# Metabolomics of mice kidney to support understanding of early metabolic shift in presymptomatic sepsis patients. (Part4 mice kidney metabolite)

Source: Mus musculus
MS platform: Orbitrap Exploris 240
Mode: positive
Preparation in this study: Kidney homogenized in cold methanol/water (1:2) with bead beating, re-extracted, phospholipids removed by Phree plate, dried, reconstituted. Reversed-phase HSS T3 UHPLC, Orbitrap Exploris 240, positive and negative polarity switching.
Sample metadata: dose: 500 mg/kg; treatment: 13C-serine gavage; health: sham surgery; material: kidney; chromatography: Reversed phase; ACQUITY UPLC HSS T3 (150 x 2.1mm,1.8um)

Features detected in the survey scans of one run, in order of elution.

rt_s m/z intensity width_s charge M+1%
470 240.196 5.2e5 3 - -
470 241.141 4.8e5 3 - -
470 201.149 2.6e5 4 - -
471 265.104 9.6e5 3 - -
471 170.154 7.4e5 3 - -
471 237.157 6.6e5 3 - -
471 308.170 5.5e5 4 - -
471 237.147 4.5e5 7 - -
471 137.132 2.7e5 3 - -
471 100.076 2.5e5 6 - -
472 317.244 6.1e5 2 - -
472 102.091 3.1e5 4 - -
472 197.154 3.0e5 20 - -
472 185.154 2.7e5 5 - -
472 442.337 2.3e5 3 - -
472 99.044 2.0e5 4 - -
472 281.174 1.9e5 7 - -
472 102.128 1.4e5 58 - -
473 534.255 1.1e6 3 - -
473 348.990 6.7e5 3 - -
473 350.987 6.2e5 3 - -
473 254.994 6.2e5 3 - -
473 176.989 5.0e5 3 - -
473 98.984 4.6e5 3 - -
473 267.925 1.7e5 54 - -
473 268.238 1.7e5 4 - -
473 325.199 1.3e5 5 - -
474 244.206 4.2e5 3 - -
474 183.078 1.3e5 13 - -
474 151.112 1.2e5 9 - -
474 207.174 1.7e5 12 - -
474 153.127 1.4e5 7 - -
474 127.956 1.2e5 3 - -
474 115.038 1.2e5 11 - -
475 308.186 4.4e5 2 - -
475 223.117 1.7e5 78 - -
475 186.149 1.5e5 53 - -
476 210.185 2.6e5 3 - -
476 119.959 1.3e5 5 - -
476 266.139 7.0e5 4 - -
476 202.180 6.3e5 3 - -
476 242.212 4.3e5 4 - -
476 264.194 1.7e5 3 - -
476 99.080 9.8e4 6 - -
477 620.292 9.3e5 3 - -
477 169.086 1.5e5 58 - -
477 88.112 1.2e5 51 - -
477 163.148 1.2e5 5 - -
478 803.302 3.7e5 3 - -
478 703.015 3.0e5 3 - -
478 936.518 1.6e5 3 3 124
478 685.435 1.4e5 7 - -
478 304.176 1.2e5 51 - -
478 181.159 1.2e5 3 - -
478 271.227 1.2e5 3 - -
478 803.159 4.3e5 5 - -
478 803.446 4.2e5 3 - -
478 803.016 3.2e5 5 - -
478 396.274 2.9e5 3 - -
478 803.590 2.7e5 3 - -
478 702.764 2.7e5 3 - -
478 936.684 2.1e5 3 3 131
478 311.185 2.0e5 3 - -
478 163.075 1.6e5 4 - -
478 71.085 1.6e5 31 - -
479 139.148 1.2e6 3 - -
479 177.127 8.7e5 3 - -
479 309.204 6.0e5 4 - -
479 179.107 5.9e5 3 - -
479 135.080 5.6e5 3 - -
479 97.101 5.2e5 3 - -
479 277.179 3.4e5 4 - -
479 187.148 3.2e5 4 - -
479 255.136 2.7e5 3 - -
479 205.159 2.5e5 5 - -
479 802.872 2.3e5 5 - -
479 179.143 1.6e5 9 - -
480 249.185 6.5e5 4 - -
480 427.317 3.3e5 3 - -
480 521.992 1.3e5 8 - -
480 91.054 1.3e5 13 - -
480 90.977 4.0e5 88 - -
480 213.149 3.3e5 7 - -
480 369.384 2.6e5 19 - -
480 213.185 2.3e5 19 - -
480 240.196 2.2e5 3 - -
481 228.269 8.8e5 3 - -
481 304.894 4.1e5 87 - -
481 241.143 2.7e5 3 - -
481 285.206 2.7e5 5 - -
481 267.195 2.6e5 18 - -
481 307.188 2.5e5 3 - -
481 372.244 2.4e5 59 - -
481 339.215 2.3e5 4 - -
481 227.128 1.6e5 4 - -
481 283.175 1.3e5 42 - -
481 139.112 1.3e5 9 - -
482 295.190 3.8e5 3 - -
482 87.084 2.6e5 17 - -
482 299.062 2.3e5 7 - -
